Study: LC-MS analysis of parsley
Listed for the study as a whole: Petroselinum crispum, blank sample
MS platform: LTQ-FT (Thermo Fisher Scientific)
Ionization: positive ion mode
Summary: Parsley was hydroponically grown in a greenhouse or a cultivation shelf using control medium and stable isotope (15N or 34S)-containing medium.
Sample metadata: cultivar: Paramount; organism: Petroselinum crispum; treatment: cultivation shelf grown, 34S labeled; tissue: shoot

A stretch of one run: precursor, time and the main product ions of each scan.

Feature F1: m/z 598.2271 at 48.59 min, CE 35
434.2432 [999]; 416.2508 [298]; 252.1926 [255]; 270.2347 [148]; 452.3752 [133]; 554.3929 [48]; 455.2974 [32]; 408.3871 [17]; 210.1542 [16]; 351.1400 [15]

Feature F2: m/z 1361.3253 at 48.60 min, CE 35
1082.0513 [999]

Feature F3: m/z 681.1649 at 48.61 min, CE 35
301.1301 [999]; 549.1666 [492]; 286.1657 [108]; 595.2496 [66]; 463.2137 [48]; 505.2859 [38]; 258.0994 [34]; 433.1929 [17]; 531.2167 [17]

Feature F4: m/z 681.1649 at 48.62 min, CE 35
301.1306 [999]; 549.1776 [434]; 302.1115 [262]; 550.2266 [193]; 286.0452 [98]; 595.1605 [62]; 463.1411 [41]; 596.0926 [32]; 505.2001 [26]; 287.1770 [23]; 258.0795 [22]; 506.1906 [16]; 433.1284 [16]; 663.2076 [12]; 464.2327 [11]

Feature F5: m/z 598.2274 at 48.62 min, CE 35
434.2500 [999]; 416.2112 [313]; 252.0976 [235]; 270.1786 [131]; 452.3639 [107]; 455.3226 [41]; 554.2960 [34]; 210.1473 [18]; 351.1991 [16]; 288.2326 [14]; 536.1916 [11]; 408.3036 [10]

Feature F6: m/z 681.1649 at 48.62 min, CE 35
301.0706 [999]; 302.1212 [949]; 550.1739 [717]; 551.1461 [250]; 303.1190 [193]; 549.1490 [166]; 596.1321 [113]; 286.1312 [96]; 287.1936 [84]; 464.1710 [64]; 506.1652 [43]; 597.1873 [32]; 465.2065 [31]; 664.1147 [29]; 258.0825 [27]; 463.1207 [26]; 507.1904 [24]; 259.1661 [24]

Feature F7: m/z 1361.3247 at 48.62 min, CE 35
991.9210 [999]; 1342.4359 [714]; 1302.1401 [180]

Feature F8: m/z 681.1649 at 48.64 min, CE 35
301.1350 [999]; 549.1592 [488]; 302.1467 [223]; 550.1924 [173]; 286.1670 [109]; 595.1590 [63]; 463.1099 [45]; 258.0547 [28]; 505.1696 [27]; 287.1691 [23]; 596.2346 [22]; 464.2147 [17]; 531.1827 [16]; 433.1536 [15]

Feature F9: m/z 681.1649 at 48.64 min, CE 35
302.1308 [999]; 301.1316 [996]; 550.1781 [755]; 551.2728 [230]; 303.2180 [191]; 549.1548 [178]; 286.0956 [122]; 596.1852 [102]; 287.1474 [87]; 506.2129 [54]; 464.1411 [54]; 258.0824 [32]; 597.2224 [30]; 434.2552 [29]; 505.2092 [25]; 463.0483 [22]; 532.2290 [22]; 465.0242 [22]

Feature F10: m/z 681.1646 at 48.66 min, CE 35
301.1350 [999]; 549.1974 [511]; 302.0916 [182]; 550.2337 [134]; 286.0984 [103]; 595.1100 [69]; 463.1100 [42]; 505.1434 [36]; 258.0832 [27]; 596.1348 [20]; 433.1860 [17]; 464.1924 [14]; 506.0851 [14]; 287.1627 [13]; 531.2316 [11]; 637.1675 [10]

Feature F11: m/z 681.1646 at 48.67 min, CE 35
301.1564 [999]; 302.1490 [923]; 550.2164 [687]; 549.3389 [227]; 551.2514 [198]; 303.1140 [152]; 287.1032 [104]; 286.0822 [96]; 596.1498 [92]; 464.1819 [55]; 506.2529 [41]; 258.1197 [31]; 597.2460 [28]; 463.1331 [26]; 532.2020 [23]; 434.2843 [22]; 505.4771 [19]; 259.2090 [17]

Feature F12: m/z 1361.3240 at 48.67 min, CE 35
1080.4025 [999]; 1220.1155 [801]

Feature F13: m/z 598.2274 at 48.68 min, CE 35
434.2843 [999]; 416.2230 [313]; 252.1516 [223]; 452.3021 [151]; 270.1526 [123]; 455.1707 [53]; 554.4175 [36]; 408.2830 [28]; 210.1209 [26]; 351.2010 [16]; 288.2793 [16]

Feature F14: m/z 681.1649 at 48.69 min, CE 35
301.1031 [999]; 549.2426 [493]; 286.0695 [93]; 595.2103 [68]; 463.0872 [52]; 505.2396 [46]; 258.1524 [23]; 531.1857 [17]; 433.3364 [15]; 648.1678 [13]; 663.2540 [10]

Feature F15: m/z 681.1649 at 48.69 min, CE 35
301.1102 [999]; 549.1948 [466]; 302.1891 [271]; 550.1690 [170]; 286.1303 [93]; 595.1434 [67]; 463.0615 [38]; 505.1769 [37]; 258.0611 [34]; 596.1972 [21]; 433.2521 [21]; 287.1440 [21]; 637.3279 [17]; 506.2072 [17]; 464.1754 [14]; 531.1717 [12]; 663.4821 [11]; 343.3052 [11]

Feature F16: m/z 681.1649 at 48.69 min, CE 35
301.1694 [999]; 302.1379 [903]; 550.2053 [733]; 549.3292 [242]; 551.1790 [210]; 303.1235 [187]; 596.1929 [100]; 286.1026 [97]; 287.0785 [87]; 464.1512 [53]; 506.1940 [50]; 597.2061 [30]; 463.1447 [29]; 532.2252 [24]; 595.5258 [24]; 258.0817 [22]; 288.0568 [20]; 259.0668 [18]

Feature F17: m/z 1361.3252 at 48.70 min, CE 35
1054.8783 [999]; 1345.0524 [365]; 1319.3313 [292]

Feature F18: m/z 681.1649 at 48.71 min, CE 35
301.1735 [999]; 549.1571 [466]; 286.0753 [87]; 595.1315 [73]; 463.0551 [59]; 505.2595 [37]; 258.1210 [28]; 648.2169 [21]; 531.1389 [20]; 433.2396 [18]

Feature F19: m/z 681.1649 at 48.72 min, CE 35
302.1407 [999]; 301.1468 [992]; 550.1793 [777]; 551.1713 [224]; 303.1480 [196]; 549.1368 [184]; 596.1154 [112]; 287.1298 [92]; 286.0338 [90]; 464.2025 [68]; 506.1486 [49]; 465.2374 [28]; 597.2134 [26]; 638.1390 [24]; 258.2090 [24]; 259.1503 [23]; 288.1840 [23]; 532.2849 [22]

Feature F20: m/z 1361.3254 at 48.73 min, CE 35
1079.7878 [999]; 1343.1816 [949]; 1320.9761 [480]; 637.1036 [350]

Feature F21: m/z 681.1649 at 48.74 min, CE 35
301.1063 [999]; 549.2131 [488]; 286.1698 [95]; 595.2255 [71]; 648.3734 [47]; 463.1852 [39]; 505.2085 [33]; 531.3019 [23]; 258.2036 [20]; 433.2324 [17]; 343.2098 [13]; 637.2108 [13]; 523.2974 [11]

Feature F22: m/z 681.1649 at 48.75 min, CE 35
301.0947 [999]; 549.1467 [447]; 302.1210 [246]; 550.1381 [180]; 286.1378 [100]; 595.1187 [58]; 463.1331 [42]; 258.1273 [32]; 505.1773 [28]; 596.2501 [27]; 287.1848 [16]; 343.2154 [16]; 506.2516 [16]; 464.2016 [15]; 433.2578 [15]; 531.2957 [11]; 649.3264 [11]; 637.2335 [11]

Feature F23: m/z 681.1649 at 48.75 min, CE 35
301.1389 [999]; 302.1404 [957]; 550.2036 [698]; 549.3190 [247]; 551.2965 [161]; 303.1311 [150]; 596.1088 [96]; 286.1353 [91]; 287.0913 [89]; 464.1666 [59]; 506.1627 [40]; 434.1983 [31]; 258.1133 [30]; 597.1607 [25]; 463.1170 [25]; 532.2638 [23]; 259.1389 [23]; 638.2391 [19]

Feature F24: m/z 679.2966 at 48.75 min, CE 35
647.3121 [999]; 522.2375 [298]; 464.3290 [122]; 490.3140 [110]; 629.3603 [109]; 643.4181 [65]; 508.2529 [62]; 611.4046 [50]; 401.2423 [43]; 661.3300 [42]; 603.3304 [33]; 619.3948 [22]; 587.2946 [13]; 315.1216 [13]; 337.2810 [12]; 514.3514 [12]; 433.1489 [11]

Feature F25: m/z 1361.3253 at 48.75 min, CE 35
1293.4850 [999]

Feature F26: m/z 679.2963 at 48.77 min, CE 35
647.3159 [999]; 522.3204 [293]; 464.2788 [135]; 629.2592 [118]; 490.2076 [103]; 508.0695 [81]; 643.3198 [72]; 611.3297 [47]; 603.3854 [42]; 401.2678 [38]; 661.2480 [29]; 619.2130 [23]; 587.2527 [15]; 337.2068 [14]; 433.1606 [13]; 371.1889 [12]; 514.3217 [11]; 482.1660 [10]

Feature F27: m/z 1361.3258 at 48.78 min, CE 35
1063.7084 [999]

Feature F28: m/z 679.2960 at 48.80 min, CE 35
647.3150 [999]; 522.2378 [290]; 464.2983 [145]; 629.2484 [125]; 490.2308 [107]; 508.0493 [78]; 643.2454 [72]; 611.3692 [60]; 401.2939 [53]; 603.3831 [43]; 661.3665 [30]; 619.2874 [22]; 587.3150 [17]; 337.1928 [14]; 514.1838 [13]; 315.2131 [13]; 371.2321 [12]; 494.2232 [11]

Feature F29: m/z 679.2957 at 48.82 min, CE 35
647.3463 [999]; 522.2669 [276]; 464.3148 [142]; 490.2250 [119]; 629.3839 [114]; 508.1500 [95]; 643.3031 [60]; 611.4196 [49]; 401.3303 [47]; 603.4005 [46]; 661.3698 [32]; 619.2651 [20]; 587.4496 [16]; 315.2557 [13]; 357.1549 [12]; 433.0679 [12]; 337.1517 [11]; 482.2810 [10]

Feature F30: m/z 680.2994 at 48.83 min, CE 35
647.3229 [999]; 648.4337 [373]; 522.2009 [299]; 464.3083 [112]; 629.3219 [105]; 523.2430 [92]; 643.3065 [89]; 508.1146 [81]; 490.2352 [76]; 630.4248 [48]; 661.2479 [44]; 401.2911 [41]; 465.2939 [39]; 611.3027 [38]; 603.3274 [36]; 491.3455 [31]; 644.3369 [25]; 619.3117 [25]
